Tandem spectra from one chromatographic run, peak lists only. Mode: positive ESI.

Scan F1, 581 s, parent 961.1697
{"mass_to_charge": [961.1682, 959.6566, 931.1229, 958.6882, 930.6200, 226.9509, 931.6287, 958.1936, 932.1223, 959.2013, 959.5379, 932.6594, 957.6832, 680.4637, 793.5252, 957.6526, 117.0927, 853.5958], "i": [1.000, 0.140, 0.047, 0.041, 0.037, 0.036, 0.033, 0.026, 0.025, 0.016, 0.013, 0.012, 0.010, 0.009, 0.009, 0.009, 0.009, 0.009]}

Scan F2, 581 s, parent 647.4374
{"mass_to_charge": [647.4364, 337.1068, 247.8319, 628.7696, 621.4186, 447.2933, 505.3322, 175.1340, 286.8565, 226.9523, 117.0916, 331.2094, 628.4019, 563.3654, 380.2434, 561.3724, 629.0928, 645.9113], "i": [1.000, 0.179, 0.078, 0.077, 0.075, 0.062, 0.060, 0.055, 0.051, 0.048, 0.046, 0.046, 0.039, 0.038, 0.038, 0.035, 0.035, 0.030]}

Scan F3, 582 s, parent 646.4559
{"mass_to_charge": [337.1071, 389.2495, 81.0324, 226.9489, 305.8731, 267.1771, 306.2097, 447.2978, 117.0924, 387.2383, 563.3671, 273.1739, 640.7861, 247.8335, 603.4121, 467.3103, 629.0880, 496.3159], "i": [1.000, 0.796, 0.778, 0.765, 0.722, 0.716, 0.685, 0.667, 0.648, 0.605, 0.556, 0.549, 0.549, 0.543, 0.543, 0.524, 0.500, 0.494]}

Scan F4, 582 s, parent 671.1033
{"mass_to_charge": [648.1063, 648.7805, 648.4477, 649.1201, 669.4311, 647.4298, 647.7676, 226.9497, 649.4330, 667.7851, 648.3724, 216.9171, 640.4099, 648.2575, 582.8494, 651.9323, 668.6245, 427.2461], "i": [1.000, 0.557, 0.529, 0.365, 0.260, 0.237, 0.165, 0.156, 0.086, 0.076, 0.065, 0.064, 0.049, 0.044, 0.040, 0.038, 0.038, 0.037]}

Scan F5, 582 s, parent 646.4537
{"mass_to_charge": [267.1743, 646.4542, 447.2880, 621.4063, 505.3311, 117.0908, 247.8209, 409.2638, 438.2891, 286.8600, 186.1235, 337.0978, 487.3235, 496.3292, 273.1859, 389.2455, 641.1133, 325.2222], "i": [1.000, 0.716, 0.656, 0.636, 0.596, 0.580, 0.536, 0.512, 0.508, 0.500, 0.496, 0.496, 0.484, 0.484, 0.468, 0.452, 0.448, 0.444]}

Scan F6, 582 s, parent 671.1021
{"mass_to_charge": [648.4435, 648.1123, 648.7695, 669.4230, 649.1108, 647.7655, 647.4349, 226.9504, 649.4384, 669.5357, 668.6508, 649.3857, 647.9836, 389.2554, 648.3773, 668.4433, 667.4238, 283.2644], "i": [1.000, 0.867, 0.467, 0.350, 0.289, 0.161, 0.124, 0.095, 0.059, 0.058, 0.053, 0.042, 0.040, 0.037, 0.037, 0.035, 0.032, 0.031]}

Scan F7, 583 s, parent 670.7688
{"mass_to_charge": [648.4388, 648.1064, 648.7729, 649.1116, 649.4429, 647.4344, 667.1104, 158.9645, 647.7614, 649.7809, 430.9128, 667.4507, 226.9496, 362.9295, 247.8323, 337.1012, 648.1960], "i": [1.000, 0.953, 0.710, 0.266, 0.108, 0.082, 0.080, 0.078, 0.077, 0.059, 0.051, 0.050, 0.046, 0.038, 0.036, 0.031, 0.031]}

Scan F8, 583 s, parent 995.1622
{"mass_to_charge": [960.6640, 961.1674, 961.6615, 226.9500, 962.1580, 337.1035, 959.6527, 960.1429, 963.1706, 995.1484, 960.5536, 962.6597, 362.9243, 252.8750, 961.5289, 899.7594, 972.6513, 694.8243], "i": [1.000, 0.807, 0.400, 0.243, 0.187, 0.171, 0.116, 0.092, 0.073, 0.053, 0.050, 0.044, 0.037, 0.036, 0.035, 0.034, 0.034, 0.033]}

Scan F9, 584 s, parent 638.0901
{"mass_to_charge": [638.0946, 226.9510, 158.9645, 362.9224, 438.2878, 117.0906, 430.9100, 247.8317, 467.3008, 409.2677, 635.4308, 389.2538, 380.2411, 81.0325, 325.1906, 447.2858, 331.2246, 322.2017], "i": [1.000, 0.739, 0.364, 0.307, 0.270, 0.213, 0.204, 0.185, 0.166, 0.127, 0.121, 0.117, 0.110, 0.109, 0.106, 0.105, 0.091, 0.090]}

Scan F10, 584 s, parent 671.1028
{"mass_to_charge": [648.4427, 648.1063, 648.7774, 649.1068, 669.4277, 649.4470, 647.7626, 647.4315, 226.9485, 667.7895], "i": [1.000, 0.983, 0.488, 0.315, 0.200, 0.125, 0.116, 0.069, 0.062, 0.045]}

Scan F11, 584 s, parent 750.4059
{"mass_to_charge": [709.3768, 711.3823, 710.3823, 712.3799, 226.9496, 693.3469, 694.3474, 747.4830, 471.1530, 695.3661, 713.3842, 487.1895, 447.9039, 184.8881, 158.9622, 219.0942, 333.0569, 711.3038], "i": [1.000, 0.683, 0.507, 0.225, 0.132, 0.132, 0.123, 0.100, 0.076, 0.069, 0.056, 0.055, 0.052, 0.051, 0.048, 0.048, 0.043, 0.042]}

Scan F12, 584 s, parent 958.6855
{"mass_to_charge": [958.6910, 738.5057, 447.2923, 563.3760, 853.5866, 679.4615, 226.9516, 911.6426, 117.0905, 505.3318, 621.4169, 737.4944, 931.0594, 362.9371, 561.3550, 957.1573, 624.8495, 487.3238], "i": [1.000, 0.244, 0.231, 0.231, 0.228, 0.216, 0.208, 0.184, 0.135, 0.131, 0.125, 0.125, 0.115, 0.113, 0.108, 0.105, 0.098, 0.096]}

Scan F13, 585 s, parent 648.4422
{"mass_to_charge": [648.4423, 337.1023, 447.2923, 646.7937, 467.3094, 186.1256, 563.3728, 646.4314, 81.0312, 99.0803, 302.2093, 273.1851], "i": [1.000, 0.017, 0.010, 0.007, 0.007, 0.006, 0.006, 0.006, 0.006, 0.006, 0.006, 0.005]}

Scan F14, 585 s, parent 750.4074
{"mass_to_charge": [709.3788, 711.3763, 710.3849, 712.3870, 693.3520, 695.3462, 694.3535, 226.9499, 487.1875, 653.3114, 713.3745, 331.1454, 158.9659, 711.2925, 747.4780, 677.3258, 379.9176, 471.1484], "i": [1.000, 0.522, 0.492, 0.217, 0.147, 0.122, 0.086, 0.069, 0.056, 0.056, 0.054, 0.051, 0.041, 0.040, 0.036, 0.034, 0.033, 0.033]}

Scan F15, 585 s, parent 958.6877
{"mass_to_charge": [958.6880, 563.3702, 795.5389, 226.9518, 737.5030, 362.9233, 621.4205, 680.4607, 505.3348, 957.1565, 911.6206, 738.5011, 488.8698, 447.2864, 796.5344, 853.5964, 930.6281, 360.7505], "i": [1.000, 0.265, 0.260, 0.242, 0.206, 0.176, 0.176, 0.175, 0.156, 0.137, 0.132, 0.127, 0.125, 0.114, 0.108, 0.105, 0.104, 0.098]}

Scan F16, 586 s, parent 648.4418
{"mass_to_charge": [648.4431, 337.1048, 447.2939, 267.1777, 646.7928, 646.4486, 273.1871, 389.2528, 305.8718, 621.4174, 505.3356, 247.8314, 563.3725, 215.1457, 286.8590], "i": [1.000, 0.020, 0.010, 0.009, 0.007, 0.006, 0.006, 0.006, 0.006, 0.006, 0.006, 0.006, 0.005, 0.005, 0.005]}

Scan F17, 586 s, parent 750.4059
{"mass_to_charge": [709.3804, 711.3823, 710.3807, 712.3793, 693.3514, 226.9530, 694.3476, 747.4980, 748.4893, 695.3423, 331.1461, 473.1671, 317.0300], "i": [1.000, 0.495, 0.445, 0.159, 0.128, 0.094, 0.067, 0.059, 0.056, 0.041, 0.040, 0.039, 0.034]}

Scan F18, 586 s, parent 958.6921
{"mass_to_charge": [958.6902, 621.4185, 679.4565, 737.4992, 226.9489, 117.0910, 795.5253, 911.6210, 505.3461, 447.2914, 738.5013, 216.9204, 389.2483, 936.6416, 854.5854, 912.6231, 87.0438, 719.4945], "i": [1.000, 0.309, 0.309, 0.309, 0.230, 0.219, 0.210, 0.210, 0.197, 0.193, 0.163, 0.152, 0.145, 0.145, 0.143, 0.143, 0.134, 0.122]}

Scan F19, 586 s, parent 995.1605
{"mass_to_charge": [960.6656, 961.1701, 961.6765, 962.1685, 226.9492, 959.6398, 962.6591, 960.1809, 960.1293, 379.9180, 961.5508, 961.0427, 995.1695], "i": [1.000, 0.914, 0.564, 0.223, 0.138, 0.134, 0.087, 0.059, 0.059, 0.046, 0.037, 0.035, 0.032]}

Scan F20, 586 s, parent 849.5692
{"mass_to_charge": [849.5778, 226.9495, 826.5707, 827.0706, 847.0878, 847.5825, 200.9526, 648.1101, 846.5847, 243.9421, 532.4998, 845.6106, 582.8559, 722.1473, 90.9732, 808.0286, 824.4958, 216.9317], "i": [1.000, 0.139, 0.095, 0.087, 0.050, 0.048, 0.047, 0.047, 0.045, 0.037, 0.035, 0.035, 0.034, 0.034, 0.033, 0.033, 0.033, 0.031]}

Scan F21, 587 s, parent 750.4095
{"mass_to_charge": [709.3826, 711.3785, 710.3853, 693.3517, 712.3840, 226.9521, 694.3504, 747.4911, 362.9263, 695.3471, 158.9638, 489.1646, 750.4098, 430.9192, 648.4352], "i": [1.000, 0.571, 0.485, 0.157, 0.135, 0.064, 0.053, 0.051, 0.046, 0.045, 0.043, 0.037, 0.036, 0.035, 0.032]}

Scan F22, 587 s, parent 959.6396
{"mass_to_charge": [959.6505, 226.9527, 505.3359, 957.1688, 937.1490, 679.4590, 937.6447, 957.6689, 737.4996, 447.2903, 795.5408, 87.0456, 936.6406, 621.4195, 564.3827, 911.6253, 117.0893, 853.5884], "i": [1.000, 0.143, 0.107, 0.106, 0.101, 0.097, 0.092, 0.089, 0.089, 0.087, 0.087, 0.083, 0.077, 0.070, 0.060, 0.059, 0.058, 0.058]}

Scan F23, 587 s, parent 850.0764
{"mass_to_charge": [850.0786, 226.9513, 847.5949, 847.0983, 826.5704, 847.2692, 362.9230, 90.9750, 216.9242, 827.5703, 158.9651, 806.0557, 848.0935, 847.4116, 815.5319, 242.8932, 352.8959, 430.9150], "i": [1.000, 0.158, 0.114, 0.113, 0.103, 0.081, 0.059, 0.058, 0.056, 0.052, 0.051, 0.051, 0.048, 0.047, 0.044, 0.042, 0.042, 0.042]}

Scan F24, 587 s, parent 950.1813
{"mass_to_charge": [946.1576, 945.6406, 117.0912, 946.6451, 226.9523, 795.5446, 621.4306, 157.1047, 244.1666, 737.5082, 389.2563, 175.1354, 679.4672, 947.1495, 853.5906, 101.1007, 302.2063, 215.1420], "i": [1.000, 0.561, 0.524, 0.478, 0.460, 0.417, 0.333, 0.323, 0.323, 0.323, 0.298, 0.280, 0.253, 0.253, 0.210, 0.207, 0.203, 0.191]}

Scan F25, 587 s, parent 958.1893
{"mass_to_charge": [958.1902, 937.1491, 679.4576, 226.9511, 795.5436, 505.3344, 447.2857, 389.2519, 936.6498, 622.4195, 158.9655, 737.5042, 331.2118, 937.6523, 621.4244, 853.6058, 563.3734, 619.4022], "i": [1.000, 0.904, 0.788, 0.544, 0.538, 0.499, 0.417, 0.405, 0.380, 0.351, 0.334, 0.323, 0.309, 0.300, 0.283, 0.283, 0.281, 0.278]}

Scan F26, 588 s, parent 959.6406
{"mass_to_charge": [959.6464, 226.9529, 937.1433, 957.6561, 957.1635, 936.6400, 853.5944, 937.6399, 795.5482, 505.3309, 503.3205, 563.3847, 621.4254, 679.4588, 117.0918, 447.2917, 737.5055, 622.4312], "i": [1.000, 0.112, 0.086, 0.083, 0.068, 0.061, 0.055, 0.053, 0.049, 0.047, 0.044, 0.037, 0.036, 0.036, 0.035, 0.033, 0.031, 0.028]}

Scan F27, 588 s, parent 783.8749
{"mass_to_charge": [783.8752, 226.9519, 781.5239, 781.8853, 648.1155, 780.5234, 447.2977, 438.2940, 467.1974, 781.1904, 622.4293, 763.5139, 90.9762, 200.9515, 362.9305, 762.5234, 764.8669, 243.9426], "i": [1.000, 0.261, 0.075, 0.057, 0.056, 0.055, 0.052, 0.046, 0.044, 0.043, 0.042, 0.042, 0.039, 0.039, 0.039, 0.033, 0.032, 0.031]}

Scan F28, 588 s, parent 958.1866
{"mass_to_charge": [958.1832, 937.1330, 226.9514, 937.6483, 936.6347, 505.3362, 853.6087, 795.5483, 158.9650, 737.5018, 389.2532, 679.4650, 621.4199, 447.2965, 911.6320, 851.5728, 430.9227, 563.3694], "i": [1.000, 0.377, 0.256, 0.205, 0.197, 0.180, 0.177, 0.158, 0.138, 0.138, 0.131, 0.123, 0.122, 0.119, 0.119, 0.117, 0.109, 0.109]}

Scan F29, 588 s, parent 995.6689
{"mass_to_charge": [960.6661, 961.1743, 961.6711, 962.1724, 959.6456, 226.9544, 960.1279, 962.6668, 337.1001, 961.0370, 995.6803, 216.9216, 200.9540], "i": [1.000, 0.698, 0.338, 0.163, 0.140, 0.126, 0.108, 0.070, 0.051, 0.037, 0.036, 0.032, 0.030]}

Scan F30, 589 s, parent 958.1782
{"mass_to_charge": [958.1840, 937.1342, 937.6423, 936.6278, 226.9501, 87.0438, 389.2600, 563.3775, 737.4866, 899.2744, 938.1434, 158.9656, 795.5393, 679.4550, 621.4225, 273.1649, 680.4748, 505.3430], "i": [1.000, 0.598, 0.509, 0.507, 0.396, 0.273, 0.262, 0.234, 0.196, 0.189, 0.188, 0.173, 0.152, 0.150, 0.141, 0.139, 0.137, 0.134]}

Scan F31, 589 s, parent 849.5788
{"mass_to_charge": [849.5717, 226.9515, 847.0956, 430.9154, 847.5703, 216.9195, 814.5378, 815.0411, 827.5908, 805.5325, 826.5645, 200.9557, 827.0712, 845.5569, 115.0749, 815.5364, 648.4359, 158.9630], "i": [1.000, 0.360, 0.113, 0.093, 0.089, 0.083, 0.077, 0.076, 0.069, 0.066, 0.065, 0.061, 0.061, 0.058, 0.057, 0.056, 0.055, 0.049]}

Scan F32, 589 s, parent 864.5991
{"mass_to_charge": [864.5979, 226.9516, 841.9222, 860.5763, 860.9189, 841.5790, 861.2457, 862.1309, 860.2371, 842.2704, 184.8904, 861.5921, 158.9622, 842.2330, 430.9044, 842.5805, 861.9124, 845.5916], "i": [1.000, 0.510, 0.484, 0.468, 0.417, 0.376, 0.354, 0.224, 0.168, 0.150, 0.137, 0.134, 0.131, 0.129, 0.126, 0.116, 0.100, 0.092]}

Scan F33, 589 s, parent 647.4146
{"mass_to_charge": [337.1050, 267.1816, 505.3348, 621.4192, 563.3760, 247.8255, 389.2503, 438.2914, 380.2440, 215.1410, 305.8712, 496.3295, 632.4301, 371.2338, 503.3118, 286.8619, 159.1397, 409.2738], "i": [1.000, 0.591, 0.472, 0.451, 0.351, 0.323, 0.313, 0.300, 0.298, 0.282, 0.282, 0.280, 0.280, 0.278, 0.258, 0.256, 0.242, 0.236]}

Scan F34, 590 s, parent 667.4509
{"mass_to_charge": [648.1085, 648.4410, 667.4550, 648.7809, 226.9507, 362.9226, 649.1133, 647.7597, 158.9613, 649.4514, 430.9073, 648.0501, 247.8226, 664.4612, 599.1575, 648.6476, 498.8929, 311.3024], "i": [1.000, 0.913, 0.482, 0.406, 0.331, 0.159, 0.124, 0.088, 0.067, 0.064, 0.060, 0.047, 0.040, 0.040, 0.039, 0.034, 0.033, 0.032]}

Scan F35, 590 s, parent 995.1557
{"mass_to_charge": [960.6639, 961.1649, 961.6661, 960.1373, 959.6456, 962.1663, 226.9522, 962.6705, 991.1870, 990.6800, 995.1567, 362.9218, 991.7048, 692.8350, 337.0998, 420.8822, 963.1666, 960.9916], "i": [1.000, 0.953, 0.453, 0.345, 0.306, 0.186, 0.166, 0.093, 0.091, 0.065, 0.057, 0.056, 0.055, 0.051, 0.042, 0.039, 0.038, 0.034]}

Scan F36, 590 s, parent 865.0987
{"mass_to_charge": [865.1000, 226.9512, 841.9138, 860.9157, 841.5780, 842.2498, 863.5735, 861.2650, 861.5892, 158.9614, 362.9320, 430.9054, 841.8370, 842.9441, 420.8872, 861.9180, 201.0694, 566.8924], "i": [1.000, 0.575, 0.325, 0.321, 0.311, 0.241, 0.224, 0.216, 0.158, 0.129, 0.128, 0.089, 0.089, 0.089, 0.076, 0.072, 0.066, 0.066]}

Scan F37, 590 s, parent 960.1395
{"mass_to_charge": [960.1430, 958.1835, 957.6682, 936.6378, 957.1760, 937.1458, 937.6422, 226.9526, 938.1735, 853.5874, 505.3316, 158.9644, 737.5057, 958.0237, 563.3739, 430.9111, 679.4654, 907.6156], "i": [1.000, 0.114, 0.086, 0.079, 0.070, 0.046, 0.044, 0.034, 0.024, 0.022, 0.021, 0.020, 0.020, 0.016, 0.015, 0.015, 0.015, 0.014]}

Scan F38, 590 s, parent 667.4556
{"mass_to_charge": [648.4432, 667.4561, 648.1075, 648.7747, 226.9519, 649.1161, 362.9294, 158.9622, 430.9180, 647.7534, 90.9771, 647.4323, 649.4421, 665.9548, 311.3035, 665.4792, 662.4932, 649.7985], "i": [1.000, 0.842, 0.825, 0.596, 0.478, 0.272, 0.203, 0.166, 0.125, 0.117, 0.111, 0.068, 0.067, 0.054, 0.052, 0.047, 0.044, 0.039]}

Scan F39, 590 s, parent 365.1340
{"mass_to_charge": [365.1360, 90.9767, 158.9642, 226.9510, 363.2438, 184.8891, 243.1001, 252.8767, 227.9591, 105.0378, 363.1756, 92.9805, 294.9507, 321.8290, 344.8070, 176.9739, 297.1008, 175.0368], "i": [1.000, 0.159, 0.153, 0.149, 0.034, 0.018, 0.017, 0.013, 0.012, 0.010, 0.009, 0.009, 0.009, 0.009, 0.009, 0.008, 0.008, 0.007]}

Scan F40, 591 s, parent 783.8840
{"mass_to_charge": [783.8734, 226.9513, 782.2258, 781.8828, 325.2159, 648.4423, 763.5178, 87.0443, 447.2961, 780.5430, 780.7299, 215.1470, 213.1075, 243.9419, 762.5099, 545.7127, 429.2600, 782.1519], "i": [1.000, 0.123, 0.043, 0.041, 0.040, 0.038, 0.038, 0.036, 0.031, 0.031, 0.031, 0.030, 0.028, 0.028, 0.026, 0.026, 0.025, 0.024]}

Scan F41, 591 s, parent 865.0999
{"mass_to_charge": [865.1019, 226.9516, 841.9170, 861.2672, 860.9209, 842.2512, 841.5862, 158.9641, 863.5667, 842.5911, 861.5790, 863.1249, 99.0828, 784.1936, 795.5228, 862.1120, 216.9219, 843.5943], "i": [1.000, 0.367, 0.254, 0.240, 0.235, 0.213, 0.200, 0.149, 0.141, 0.122, 0.096, 0.085, 0.067, 0.065, 0.062, 0.059, 0.053, 0.050]}

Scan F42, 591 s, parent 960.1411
{"mass_to_charge": [960.1425, 958.1905, 957.1651, 957.6624, 226.9508, 936.6393, 937.1393, 937.6443, 87.0440, 938.1299, 362.9262, 680.4614, 907.6053, 737.4995, 795.5403, 952.5408, 957.1021, 958.5174], "i": [1.000, 0.113, 0.076, 0.076, 0.067, 0.066, 0.054, 0.052, 0.023, 0.019, 0.019, 0.015, 0.015, 0.015, 0.013, 0.012, 0.012, 0.012]}

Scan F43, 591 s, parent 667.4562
{"mass_to_charge": [667.4548, 648.4440, 648.1088, 226.9525, 648.7794, 362.9250, 430.9071, 649.4407, 158.9679, 90.9763, 664.4367, 647.7612, 363.9297, 389.2454, 227.9545, 604.1229, 665.7947, 665.9516], "i": [1.000, 0.425, 0.389, 0.269, 0.263, 0.163, 0.093, 0.091, 0.090, 0.068, 0.048, 0.039, 0.038, 0.035, 0.032, 0.030, 0.030, 0.029]}

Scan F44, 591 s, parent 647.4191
{"mass_to_charge": [647.4257, 337.1067, 389.2479, 117.0903, 621.4200, 267.1755, 81.0318, 438.2923, 226.9526, 563.3746, 325.2035, 545.3643, 87.0443, 467.3020, 632.0941], "i": [1.000, 0.385, 0.153, 0.138, 0.112, 0.110, 0.102, 0.087, 0.079, 0.072, 0.066, 0.056, 0.053, 0.052, 0.051]}

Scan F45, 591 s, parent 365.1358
{"mass_to_charge": [365.1359, 90.9770, 158.9641, 226.9503, 363.2478, 243.0965, 162.9966, 314.2934, 138.1703, 159.9669, 184.8807, 304.3008, 352.4060, 363.1638, 91.9816, 161.0146, 225.8566, 230.9913], "i": [1.000, 0.164, 0.127, 0.123, 0.040, 0.032, 0.015, 0.009, 0.008, 0.007, 0.007, 0.007, 0.006, 0.006, 0.006, 0.005, 0.005, 0.005]}

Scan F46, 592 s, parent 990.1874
{"mass_to_charge": [990.1885, 960.6661, 988.6786, 959.6494, 960.1385, 961.1703, 961.6667, 226.9531, 362.9228, 960.5757, 962.1789, 987.1882, 987.6685, 987.7221, 988.5816, 430.9138, 936.6381, 420.8840], "i": [1.000, 0.513, 0.414, 0.351, 0.310, 0.287, 0.228, 0.210, 0.086, 0.060, 0.058, 0.050, 0.050, 0.049, 0.046, 0.043, 0.043, 0.042]}

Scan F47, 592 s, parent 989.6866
{"mass_to_charge": [989.6896, 960.6586, 226.9521, 959.6336, 960.1339, 961.1780, 961.6786, 966.1550, 362.9217, 634.8773, 936.6277, 651.8775, 985.7501, 158.9637, 216.9230, 256.9710, 783.8851, 447.2814], "i": [1.000, 0.295, 0.293, 0.151, 0.150, 0.144, 0.072, 0.066, 0.058, 0.046, 0.046, 0.044, 0.042, 0.040, 0.038, 0.037, 0.036, 0.030]}

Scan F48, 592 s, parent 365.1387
{"mass_to_charge": [365.1378, 90.9769, 226.9501, 158.9654, 363.2452, 243.0929, 294.9434, 184.8960, 227.9589, 320.8614, 362.2408, 261.1117, 238.0962, 203.9524, 131.9607, 135.0002, 318.2796, 346.1975], "i": [1.000, 0.152, 0.145, 0.109, 0.028, 0.023, 0.018, 0.017, 0.013, 0.010, 0.010, 0.009, 0.009, 0.008, 0.008, 0.007, 0.007, 0.007]}

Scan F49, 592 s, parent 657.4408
{"mass_to_charge": [657.4397, 226.9553, 218.9226, 654.4377, 655.4370, 438.2875, 642.4276, 325.2267, 252.8823, 216.9247, 524.8361, 655.6516, 174.8183, 243.2057, 158.9616, 654.0391, 495.8448, 394.9952], "i": [1.000, 0.390, 0.167, 0.144, 0.122, 0.107, 0.105, 0.103, 0.101, 0.099, 0.099, 0.091, 0.089, 0.087, 0.085, 0.085, 0.080, 0.078]}

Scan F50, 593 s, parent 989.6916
{"mass_to_charge": [989.6910, 961.1591, 960.6571, 961.6718, 226.9512, 960.1565, 959.6487, 158.9645, 987.7456, 987.2084, 362.9258, 988.1823, 986.1929, 962.1505, 90.9793, 737.5157, 200.9571, 987.0682], "i": [1.000, 0.143, 0.124, 0.109, 0.086, 0.071, 0.061, 0.060, 0.039, 0.035, 0.033, 0.030, 0.028, 0.027, 0.026, 0.021, 0.019, 0.019]}

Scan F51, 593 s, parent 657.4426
{"mass_to_charge": [657.4388, 226.9490, 420.8861, 158.9649, 216.9179, 637.1952, 653.7879, 184.8899, 216.9453, 352.8990, 618.8607, 380.2527, 447.2991, 637.4376, 339.1066, 654.0694, 404.8855, 90.9754], "i": [1.000, 0.122, 0.086, 0.085, 0.071, 0.064, 0.060, 0.056, 0.054, 0.054, 0.049, 0.048, 0.047, 0.043, 0.042, 0.042, 0.040, 0.039]}

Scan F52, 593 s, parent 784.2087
{"mass_to_charge": [784.2147, 782.5363, 226.9462, 781.5328, 782.2877, 780.5515, 243.9381, 124.0871, 782.2200, 756.6329, 667.8256, 762.5249, 158.9671, 271.1522, 315.1907, 782.1573, 430.9057, 773.3633], "i": [1.000, 0.109, 0.106, 0.106, 0.081, 0.053, 0.052, 0.050, 0.049, 0.047, 0.041, 0.040, 0.035, 0.035, 0.034, 0.034, 0.033, 0.033]}

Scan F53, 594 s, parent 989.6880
{"mass_to_charge": [989.6913, 226.9503, 987.2163, 959.6531, 960.6624, 960.1390, 961.1700, 987.7220, 737.5044, 986.7084, 702.8672, 294.9413, 961.6620, 430.9107, 583.8697, 986.1966, 158.9640, 738.4988], "i": [1.000, 0.135, 0.069, 0.061, 0.056, 0.055, 0.054, 0.036, 0.024, 0.024, 0.023, 0.021, 0.021, 0.019, 0.019, 0.018, 0.016, 0.016]}

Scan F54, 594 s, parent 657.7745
{"mass_to_charge": [657.7748, 226.9507, 215.1457, 216.9273, 438.2900, 352.8962, 117.0919, 637.7059, 157.1039, 466.3028, 448.2914, 90.9778, 158.9659, 574.1451, 115.0749, 654.4152, 99.0823, 380.2467], "i": [1.000, 0.203, 0.094, 0.094, 0.087, 0.084, 0.080, 0.076, 0.070, 0.066, 0.065, 0.063, 0.063, 0.063, 0.061, 0.060, 0.059, 0.058]}

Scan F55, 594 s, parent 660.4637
{"mass_to_charge": [657.7776, 657.4426, 658.1106, 658.4366, 226.9519, 247.8297, 658.7754, 90.9778, 447.2920, 216.9294, 227.8118, 273.1927, 380.2486, 200.9574, 622.4274, 642.7878, 388.8467, 657.1077], "i": [1.000, 0.891, 0.597, 0.289, 0.101, 0.093, 0.087, 0.084, 0.068, 0.065, 0.065, 0.061, 0.056, 0.052, 0.050, 0.050, 0.048, 0.048]}

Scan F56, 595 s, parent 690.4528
{"mass_to_charge": [667.4560, 667.7906, 668.1310, 667.1194, 668.4659, 666.7883, 686.7982, 226.9545, 158.9623, 687.4498, 430.9147, 216.9260, 362.9253, 200.9545, 668.8058, 648.4503, 649.0519, 672.4388], "i": [1.000, 0.962, 0.653, 0.250, 0.193, 0.181, 0.157, 0.142, 0.092, 0.090, 0.078, 0.077, 0.072, 0.065, 0.065, 0.062, 0.061, 0.057]}

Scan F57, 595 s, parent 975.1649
{"mass_to_charge": [975.1630, 226.9531, 362.9297, 430.9169, 158.9632, 634.8734, 973.1563, 952.1394, 498.9074, 952.1674, 252.8752, 973.2047, 200.9543, 294.9292, 702.8708, 185.8970, 770.8475, 847.0268], "i": [1.000, 0.445, 0.161, 0.134, 0.110, 0.097, 0.081, 0.076, 0.073, 0.071, 0.057, 0.056, 0.053, 0.050, 0.049, 0.047, 0.047, 0.046]}

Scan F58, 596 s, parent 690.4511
{"mass_to_charge": [667.7905, 667.4534, 668.1234, 666.7787, 667.1187, 226.9505, 668.4610, 216.9256, 687.4440, 668.7877, 686.7961, 158.9621, 669.1151, 362.9183, 688.8336, 352.8867, 252.8736, 82.9510], "i": [1.000, 0.985, 0.635, 0.222, 0.201, 0.194, 0.190, 0.166, 0.125, 0.119, 0.070, 0.061, 0.060, 0.059, 0.057, 0.049, 0.040, 0.037]}

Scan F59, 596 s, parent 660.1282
{"mass_to_charge": [657.7758, 657.4382, 658.1103, 658.4390, 226.9510, 247.8302, 438.2854, 467.3014, 409.2643, 657.0997, 325.2201, 117.0911, 175.1310, 496.8248, 380.2383, 267.1826, 389.2550, 505.3299], "i": [1.000, 0.760, 0.432, 0.282, 0.131, 0.130, 0.125, 0.107, 0.104, 0.099, 0.084, 0.079, 0.079, 0.058, 0.057, 0.054, 0.054, 0.052]}

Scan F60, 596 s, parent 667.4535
{"mass_to_charge": [667.4542, 226.9515, 362.9263, 665.8039, 158.9627, 430.9105, 286.8579, 648.4433, 247.8289, 648.1111, 267.1776, 505.3344, 563.3754, 81.0326, 447.2867, 325.2106, 186.1252, 99.0808], "i": [1.000, 0.033, 0.024, 0.017, 0.013, 0.011, 0.010, 0.010, 0.009, 0.008, 0.008, 0.008, 0.007, 0.007, 0.007, 0.007, 0.007, 0.007]}

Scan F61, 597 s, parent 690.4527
{"mass_to_charge": [667.7892, 667.4543, 668.1235, 668.4621, 667.1180, 666.7856, 668.7957, 687.4449, 687.1218, 667.6703, 668.3045, 226.9512, 688.7555, 216.9228, 669.1246, 686.4421], "i": [1.000, 0.908, 0.507, 0.319, 0.151, 0.141, 0.090, 0.057, 0.049, 0.048, 0.048, 0.045, 0.042, 0.038, 0.038, 0.032]}

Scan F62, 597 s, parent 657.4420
{"mass_to_charge": [657.4403, 267.1769, 496.3358, 467.3058, 447.2949, 505.3362, 503.3208, 331.2085, 227.8085, 380.2366, 226.9504, 101.0960, 233.1704, 293.1872, 409.2674, 286.8565, 273.1881, 216.9204], "i": [1.000, 0.130, 0.110, 0.098, 0.092, 0.087, 0.076, 0.074, 0.072, 0.072, 0.071, 0.070, 0.069, 0.069, 0.068, 0.067, 0.062, 0.061]}

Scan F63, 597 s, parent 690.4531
{"mass_to_charge": [667.7881, 667.4578, 668.1223, 668.4547, 667.1177, 668.7983, 666.7784, 669.1202, 158.9601], "i": [1.000, 0.834, 0.570, 0.186, 0.119, 0.083, 0.081, 0.038, 0.033]}

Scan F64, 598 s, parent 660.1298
{"mass_to_charge": [657.7755, 658.1091, 657.4423, 389.2529, 438.2845, 658.4403, 215.1459, 447.2914, 496.3348, 286.8616, 267.1752, 409.2624, 467.3102, 247.8319, 302.2113, 351.2218, 305.8689, 248.1634], "i": [1.000, 0.682, 0.589, 0.262, 0.230, 0.216, 0.212, 0.208, 0.208, 0.192, 0.180, 0.177, 0.136, 0.129, 0.126, 0.125, 0.123, 0.122]}

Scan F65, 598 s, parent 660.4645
{"mass_to_charge": [657.7739, 657.4410, 658.1097, 175.1324, 467.3184, 247.8282, 81.0316, 117.0922, 325.2183, 438.2960, 101.0965, 658.4466, 313.2022, 409.2700, 380.2537, 496.3384, 267.1786, 447.2932], "i": [1.000, 0.887, 0.513, 0.282, 0.277, 0.253, 0.233, 0.212, 0.192, 0.184, 0.174, 0.171, 0.156, 0.151, 0.146, 0.138, 0.135, 0.131]}

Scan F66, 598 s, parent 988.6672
{"mass_to_charge": [988.6646, 226.9519, 679.4665, 966.1570, 362.9225, 853.5873, 965.6490, 911.6242, 563.3819, 969.6749, 967.6572, 621.4132, 986.6885, 505.3332, 389.2596, 87.0417, 966.6478, 680.4496], "i": [1.000, 0.204, 0.086, 0.068, 0.059, 0.055, 0.052, 0.050, 0.049, 0.049, 0.045, 0.043, 0.039, 0.036, 0.035, 0.033, 0.033, 0.032]}

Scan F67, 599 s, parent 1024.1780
{"mass_to_charge": [989.6871, 990.1899, 990.6938, 989.1652, 226.9519, 988.6730, 991.1965, 362.9285, 991.6802, 992.1707, 200.9521, 488.8747, 337.1041, 158.9613, 1024.1875, 893.0535, 365.1331, 966.1324], "i": [1.000, 0.984, 0.438, 0.282, 0.272, 0.230, 0.222, 0.140, 0.097, 0.072, 0.068, 0.058, 0.055, 0.053, 0.053, 0.049, 0.047, 0.045]}

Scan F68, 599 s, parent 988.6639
{"mass_to_charge": [988.6690, 965.6595, 226.9548, 966.1698, 737.5052, 986.6852, 795.5453, 966.6577, 959.6429, 679.4689, 796.5444, 505.3336, 911.6232, 389.2553, 619.4007, 621.4210, 622.4229, 986.1815], "i": [1.000, 0.117, 0.102, 0.078, 0.073, 0.061, 0.060, 0.060, 0.055, 0.045, 0.043, 0.040, 0.040, 0.038, 0.037, 0.037, 0.036, 0.034]}

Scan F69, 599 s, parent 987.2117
{"mass_to_charge": [987.2112, 226.9550, 795.5537, 966.1559, 447.2934, 966.6582, 965.6730, 563.3843, 737.5026, 621.4114, 911.6097, 87.0441, 158.9657, 937.6561, 719.4986, 387.2343, 430.9207, 505.3346], "i": [1.000, 0.979, 0.567, 0.503, 0.493, 0.472, 0.468, 0.383, 0.358, 0.354, 0.323, 0.312, 0.305, 0.291, 0.287, 0.245, 0.238, 0.230]}

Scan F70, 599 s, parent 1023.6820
{"mass_to_charge": [990.1954, 989.6863, 990.6857, 226.9524, 989.1649, 988.6710, 991.2009, 362.9178, 1023.6810, 989.0752, 989.0281, 667.4902, 992.2104, 90.9791, 175.8044, 990.5678, 991.6975, 158.9647], "i": [1.000, 0.832, 0.429, 0.426, 0.305, 0.295, 0.156, 0.078, 0.068, 0.052, 0.048, 0.045, 0.045, 0.045, 0.042, 0.040, 0.039, 0.038]}

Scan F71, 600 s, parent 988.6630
{"mass_to_charge": [988.6661, 986.6782, 965.6614, 226.9527, 966.1700, 986.1836, 966.6610, 987.1423, 795.5463, 737.5126, 430.9156, 679.4681, 621.4149, 362.9232, 959.6337, 563.3740, 233.1772, 738.5172], "i": [1.000, 0.097, 0.082, 0.079, 0.070, 0.058, 0.049, 0.043, 0.033, 0.029, 0.028, 0.027, 0.025, 0.024, 0.022, 0.022, 0.022, 0.021]}

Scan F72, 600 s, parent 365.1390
{"mass_to_charge": [365.1365, 226.9523, 90.9775, 158.9636, 363.2426, 162.9955, 161.0219, 363.1631, 158.9352, 229.0801, 160.9874, 184.8878, 197.9772, 295.1060, 92.9776, 185.8902, 296.9919, 119.0057], "i": [1.000, 0.177, 0.147, 0.087, 0.022, 0.017, 0.013, 0.011, 0.010, 0.008, 0.007, 0.007, 0.007, 0.007, 0.007, 0.006, 0.006, 0.005]}

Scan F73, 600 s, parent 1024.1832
{"mass_to_charge": [990.1930, 989.6918, 990.6883, 989.1619, 988.6679, 991.1895, 226.9506, 1024.1859, 991.6930, 430.9120, 989.6030, 1019.7137, 365.1364, 1021.7034, 447.9016, 362.9164, 1022.2211, 988.0359], "i": [1.000, 0.996, 0.478, 0.396, 0.282, 0.246, 0.214, 0.100, 0.087, 0.055, 0.046, 0.044, 0.043, 0.039, 0.036, 0.036, 0.035, 0.034]}

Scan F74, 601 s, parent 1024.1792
{"mass_to_charge": [990.1849, 989.6848, 990.6944, 988.6629, 989.1618, 226.9498, 991.1918, 1024.1932, 365.1354, 991.6927, 990.6170, 990.0981, 430.9135, 1019.7060, 1022.6608, 989.5891, 667.7924, 158.9616], "i": [1.000, 0.962, 0.598, 0.414, 0.327, 0.232, 0.217, 0.106, 0.098, 0.098, 0.079, 0.066, 0.062, 0.048, 0.046, 0.043, 0.041, 0.040]}

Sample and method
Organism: Homo sapiens
Acquired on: maXis
Preparation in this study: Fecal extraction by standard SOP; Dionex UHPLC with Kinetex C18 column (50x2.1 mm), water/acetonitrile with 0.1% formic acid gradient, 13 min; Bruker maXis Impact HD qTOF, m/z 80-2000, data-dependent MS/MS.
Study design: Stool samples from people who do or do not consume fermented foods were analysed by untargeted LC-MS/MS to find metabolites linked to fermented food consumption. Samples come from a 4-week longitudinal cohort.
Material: feces
Study: Danone fermentation study
Keywords: fecal, fermentation, fermented foods
Repository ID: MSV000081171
